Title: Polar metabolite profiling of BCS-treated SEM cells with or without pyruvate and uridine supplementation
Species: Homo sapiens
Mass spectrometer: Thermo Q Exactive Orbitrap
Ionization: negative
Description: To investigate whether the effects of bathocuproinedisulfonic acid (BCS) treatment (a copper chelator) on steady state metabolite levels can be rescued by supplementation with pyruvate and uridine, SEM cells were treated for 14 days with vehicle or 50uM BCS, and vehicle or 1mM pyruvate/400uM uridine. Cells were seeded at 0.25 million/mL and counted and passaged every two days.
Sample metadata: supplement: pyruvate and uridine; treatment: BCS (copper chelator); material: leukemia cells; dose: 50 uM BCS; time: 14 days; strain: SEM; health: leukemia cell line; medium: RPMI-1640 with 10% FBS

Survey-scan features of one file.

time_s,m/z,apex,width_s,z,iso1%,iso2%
157,152.035,6.9e4,12,-,-,-
157,728.563,6.2e4,6,-,-,-
157,218.985,6.1e4,24,-,-,-
157,149.004,5.7e4,6,-,-,-
157,239.140,5.5e4,6,-,-,-
158,222.993,9.5e4,14,-,-,-
158,151.000,8.7e4,12,-,-,-
158,211.134,8.2e4,14,-,-,-
158,850.615,8.1e4,21,-,-,-
158,139.007,7.1e4,9,-,-,-
158,120.994,7.0e4,8,-,-,-
158,398.970,6.7e4,15,-,-,-
158,163.077,6.4e4,11,-,-,-
158,605.971,5.7e4,11,1,12,-
158,258.921,5.6e4,5,-,-,-
160,159.066,9.8e4,44,-,-,-
160,123.009,9.2e4,9,-,-,-
160,89.027,9.2e4,30,-,-,-
160,127.040,7.2e4,33,-,-,-
160,113.024,6.1e4,6,-,-,-
160,139.994,6.0e4,12,-,-,-
160,133.017,5.7e4,6,-,-,-
161,92.022,1.6e5,93,-,-,-
161,93.001,1.0e5,27,-,-,-
161,103.040,8.7e4,36,-,-,-
163,149.042,1.4e5,12,-,-,-
163,137.940,1.2e5,18,-,-,-
163,130.017,9.5e4,23,-,-,-
163,88.004,8.2e4,60,-,-,-
164,178.984,5.1e5,11,-,-,-
164,171.066,1.7e5,86,-,-,-
164,185.112,1.2e5,86,-,-,-
164,121.983,1.1e5,23,-,-,-
164,173.082,1.0e5,54,-,-,-
164,440.955,1.0e5,43,-,-,-
164,873.676,7.8e4,6,-,-,-
164,550.953,7.3e4,12,-,-,-
164,224.028,6.4e4,15,-,-,-
164,121.998,6.4e4,8,-,-,-
164,223.070,5.5e4,10,-,-,-
164,524.948,5.4e4,30,-,-,-
164,127.004,5.4e4,8,-,-,-
166,261.937,1.2e6,14,-,-,-
166,83.014,1.9e5,12,-,-,-
166,147.030,1.6e5,92,-,-,-
166,98.025,1.4e5,48,-,-,-
166,162.993,1.4e5,53,-,-,-
166,222.973,1.2e5,24,-,-,-
166,228.951,8.2e4,6,-,-,-
166,464.992,7.2e4,20,-,-,-
166,153.092,6.6e4,24,-,-,-
166,125.036,6.4e4,8,-,-,-
166,325.166,6.2e4,5,-,-,-
167,148.988,2.8e5,24,-,-,-
167,389.986,1.1e5,12,-,-,-
167,310.003,8.4e4,15,-,-,-
167,125.061,7.1e4,14,-,-,-
167,167.038,7.1e4,6,-,-,-
167,211.098,5.7e4,8,-,-,-
167,230.986,5.6e4,5,-,-,-
167,118.030,5.4e4,18,-,-,-
169,126.012,1.1e6,14,1,9,26
169,169.098,1.0e5,42,-,-,-
169,179.005,1.0e5,6,-,-,-
169,262.940,9.9e4,15,-,-,-
169,262.974,9.6e4,29,-,-,-
169,306.966,9.5e4,36,-,-,-
169,179.059,8.8e4,9,-,-,-
169,145.123,8.8e4,20,-,-,-
169,219.969,8.5e4,29,-,-,-
169,345.996,7.7e4,5,-,-,-
169,138.990,7.1e4,11,-,-,-
169,111.020,6.7e4,6,-,-,-
169,508.945,6.2e4,8,-,-,-
169,112.988,5.4e4,12,-,-,-
170,122.002,4.8e5,76,1,17,-
170,192.067,2.1e5,32,-,-,-
170,178.928,2.1e5,15,-,-,-
170,110.025,1.6e5,90,-,-,-
170,148.945,1.4e5,15,-,-,-
170,200.002,1.0e5,17,-,-,-
170,222.894,5.7e4,21,-,-,-
170,518.932,5.5e4,17,-,-,-
172,446.907,6.8e4,56,-,-,-
172,446.920,6.4e4,45,-,-,-
172,468.953,1.1e6,43,-,-,-
172,714.928,1.8e5,30,-,-,-
172,500.921,1.2e5,33,-,-,-
172,144.030,1.1e5,23,-,-,-
172,137.997,1.0e5,33,-,-,-
172,364.061,9.6e4,18,-,-,-
172,100.986,7.8e4,26,-,-,-
172,413.942,7.6e4,21,-,-,-
172,96.999,6.7e4,15,-,-,-
172,254.067,6.3e4,18,-,-,-
172,521.066,5.8e4,28,-,-,-
173,447.036,7.5e4,51,-,-,-
173,178.984,5.4e5,20,-,-,-
173,175.025,3.9e5,106,-,-,-
173,165.997,2.2e5,66,-,-,-
173,549.950,2.1e5,17,-,-,-
173,520.072,2.0e5,27,-,-,-
173,135.002,1.6e5,62,-,-,-
173,222.993,1.2e5,12,-,-,-
173,150.998,1.1e5,30,-,-,-
173,434.070,9.1e4,40,1,13,-
173,257.981,7.9e4,5,-,-,-
173,84.009,7.8e4,20,-,-,-
173,241.119,7.1e4,6,-,-,-
173,194.007,6.8e4,15,-,-,-
173,173.018,6.6e4,11,-,-,-
175,136.994,1.3e6,87,-,-,-
175,260.028,5.3e5,18,2,38,-
175,120.009,4.5e5,78,-,-,-
175,179.992,4.2e5,73,-,-,-
175,151.993,2.0e5,53,-,-,-
175,170.991,1.2e5,32,-,-,-
175,130.017,1.2e5,17,-,-,-
175,187.098,1.2e5,45,-,-,-
175,750.550,1.2e5,14,-,-,-
175,541.050,1.1e5,24,-,-,-
175,429.022,1.1e5,12,-,-,-
175,179.976,1.0e5,12,-,-,-
175,102.002,9.2e4,8,-,-,-
175,114.020,8.0e4,6,-,-,-
175,221.022,7.5e4,6,-,-,-
175,199.134,7.5e4,12,-,-,-
175,372.067,7.0e4,54,-,-,-
175,228.205,6.8e4,17,-,-,-
175,211.134,6.4e4,23,-,-,-
176,75.009,1.1e6,79,-,-,-
176,519.068,7.5e5,26,-,-,-
176,122.007,6.4e5,38,1,17,-
176,190.054,3.3e5,24,-,-,-
176,149.994,3.1e5,60,-,-,-
176,135.945,2.6e5,102,-,-,-
176,76.970,2.1e5,64,-,-,-
176,536.095,1.8e5,25,-,-,-
176,223.980,1.5e5,44,-,-,-
176,577.123,1.5e5,22,1,39,23
176,99.045,7.2e4,11,-,-,-
176,196.007,7.0e4,9,-,-,-
176,132.012,6.0e4,9,-,-,-
178,222.973,1.1e5,13,-,-,-
178,178.051,9.2e4,23,-,-,-
178,121.999,6.2e4,12,-,-,-
178,424.963,6.0e4,23,-,-,-
178,109.041,6.0e4,14,-,-,-
178,141.056,5.6e4,27,-,-,-
178,351.965,5.5e4,11,-,-,-
178,244.946,5.4e4,6,-,-,-
179,449.970,2.6e5,51,-,-,-
179,100.040,2.2e5,11,-,-,-
179,442.932,1.5e5,24,-,-,-
179,484.927,1.4e5,33,-,-,-
179,199.098,8.4e4,20,-,-,-
179,133.017,8.3e4,14,-,-,-
179,139.994,7.5e4,6,-,-,-
179,517.979,6.7e4,24,-,-,-
179,147.986,6.4e4,9,-,-,-
179,271.228,6.0e4,8,-,-,-
179,251.166,5.4e4,5,-,-,-
181,353.049,8.8e5,15,-,-,-
181,366.970,8.8e5,19,-,-,-
181,179.000,5.3e5,69,-,-,-
181,122.995,4.9e5,60,-,-,-
181,166.054,4.4e5,109,-,-,-
181,178.999,4.0e5,51,-,-,-
181,149.000,3.3e5,74,-,-,-
181,148.999,2.9e5,48,-,-,-
181,469.956,2.4e5,38,-,-,-
181,178.927,2.0e5,5,-,-,-
181,533.992,1.9e5,14,-,-,-
181,116.035,1.2e5,18,-,-,-
181,219.969,8.8e4,15,-,-,-
181,133.087,8.8e4,21,-,-,-
181,767.547,8.2e4,6,-,-,-
181,86.025,5.7e4,8,-,-,-
182,224.978,9.0e5,56,-,-,-
182,133.994,2.9e5,68,-,-,-
182,128.035,1.7e5,35,-,-,-
182,199.982,1.5e5,12,-,-,-
182,157.051,1.2e5,35,-,-,-
182,179.005,1.1e5,17,-,-,-
182,93.001,9.0e4,8,-,-,-
182,470.949,8.6e4,38,-,-,-
182,151.000,8.4e4,9,-,-,-
182,116.014,7.2e4,9,-,-,-
182,149.045,6.1e4,8,-,-,-
184,178.985,5.2e5,23,-,-,-
184,179.989,4.4e5,79,-,-,-
184,148.988,3.1e5,32,-,-,-
184,367.017,1.2e5,5,-,-,-
184,179.059,1.0e5,8,-,-,-
184,161.036,8.6e4,18,-,-,-
184,127.040,7.7e4,6,-,-,-
184,121.041,7.6e4,15,-,-,-
184,172.142,7.1e4,8,-,-,-
184,638.999,6.8e4,15,-,-,-
184,303.497,6.6e4,5,-,-,-
